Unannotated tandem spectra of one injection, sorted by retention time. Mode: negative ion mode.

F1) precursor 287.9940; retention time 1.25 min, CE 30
59.014 100
129.092 19
227.974 11

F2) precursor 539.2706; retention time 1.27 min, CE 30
61.988 87
87.008 100
94.922 69
155.016 54
276.028 58
315.294 63

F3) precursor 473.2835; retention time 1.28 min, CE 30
59.014 100

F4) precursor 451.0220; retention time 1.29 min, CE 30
59.014 34
61.988 78
77.923 28
89.967 32
261.733 30
284.977 76
324.148 29
358.993 91
433.013 100
451.023 40

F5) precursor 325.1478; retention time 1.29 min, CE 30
69.994 13
177.096 100
242.096 13

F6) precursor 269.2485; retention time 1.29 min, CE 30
72.993 21
87.009 16
147.881 15
269.249 100

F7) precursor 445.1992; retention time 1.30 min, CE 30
59.014 4
61.988 100
108.954 3
225.007 18
226.008 14
275.066 3

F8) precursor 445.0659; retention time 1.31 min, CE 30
59.014 100
355.168 43
385.178 24
427.053 9

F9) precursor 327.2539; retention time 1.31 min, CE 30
59.014 74
60.706 29
80.529 35
81.531 35
106.470 25
111.783 30
260.733 27
327.256 100

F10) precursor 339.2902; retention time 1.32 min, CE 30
59.014 12
122.933 15
339.294 100

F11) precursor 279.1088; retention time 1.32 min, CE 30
133.961 72
161.811 77
182.154 100

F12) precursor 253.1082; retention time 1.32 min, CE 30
175.046 25
209.155 100

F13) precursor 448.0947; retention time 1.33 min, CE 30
59.014 9
61.988 100
225.007 19
226.008 13

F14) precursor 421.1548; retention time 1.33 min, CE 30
54.036 52
59.014 100
80.965 70
88.022 45
121.030 47
216.756 54
293.071 68
355.946 55
367.086 62
386.891 54
399.316 45

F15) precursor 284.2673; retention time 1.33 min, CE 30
54.837 11
59.014 14
70.135 12
123.544 11
141.910 9
185.675 9
284.268 100

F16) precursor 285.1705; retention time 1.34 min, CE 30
59.014 100
87.923 47

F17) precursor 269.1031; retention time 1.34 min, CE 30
226.274 100

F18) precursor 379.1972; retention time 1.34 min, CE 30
59.014 60
92.020 47
162.893 68
361.132 100

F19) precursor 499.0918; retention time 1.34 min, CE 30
59.014 16
68.996 23
104.846 7
112.985 100
385.915 8

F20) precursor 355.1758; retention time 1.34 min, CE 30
59.014 14
78.006 11
87.009 15
121.030 100

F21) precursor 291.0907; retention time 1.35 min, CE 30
53.713 58
53.764 55
59.014 100
241.044 59
265.368 49
282.474 49

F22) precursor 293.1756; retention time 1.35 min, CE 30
59.014 100
217.072 4
233.103 78
234.105 3

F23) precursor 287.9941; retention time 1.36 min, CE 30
59.014 100
102.043 7
150.820 7
227.974 12

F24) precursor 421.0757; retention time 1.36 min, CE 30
57.035 41
59.014 80
113.060 39
121.030 56
175.073 38
367.092 100
409.854 39

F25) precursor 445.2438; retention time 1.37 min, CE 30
59.014 100
175.919 3
284.974 4
353.036 3
355.168 37
385.178 22
427.056 13

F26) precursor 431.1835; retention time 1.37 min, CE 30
59.014 100
87.009 37
97.066 33
143.071 43
353.039 57
372.661 31

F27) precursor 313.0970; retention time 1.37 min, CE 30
59.014 38
79.957 16
87.009 10
91.022 100

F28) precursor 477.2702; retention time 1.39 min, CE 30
57.035 37
59.014 100
61.988 61
97.066 43
113.024 38
134.992 30

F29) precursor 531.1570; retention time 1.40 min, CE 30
59.014 70
87.009 46
145.050 100
155.879 43
248.015 37
507.106 42

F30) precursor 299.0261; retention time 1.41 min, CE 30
59.014 17
97.066 6
217.003 48
282.995 52
299.026 100

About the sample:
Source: Caenorhabditis elegans
Instrument: Thermo Orbitrap ID-X Tribrid
This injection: medium: NGM plates with OP50, 51 mM NaCl; time: day 1 adult; genotype: osm-8(dr170) mutant; method: negative mode lipidomics, C18; material: whole worms (day 1 adults); chromatography: Reversed phase; Thermo Accucore Vanquish C18+ UHPLC (100 x 2.1mm, 1.5um)
Dataset: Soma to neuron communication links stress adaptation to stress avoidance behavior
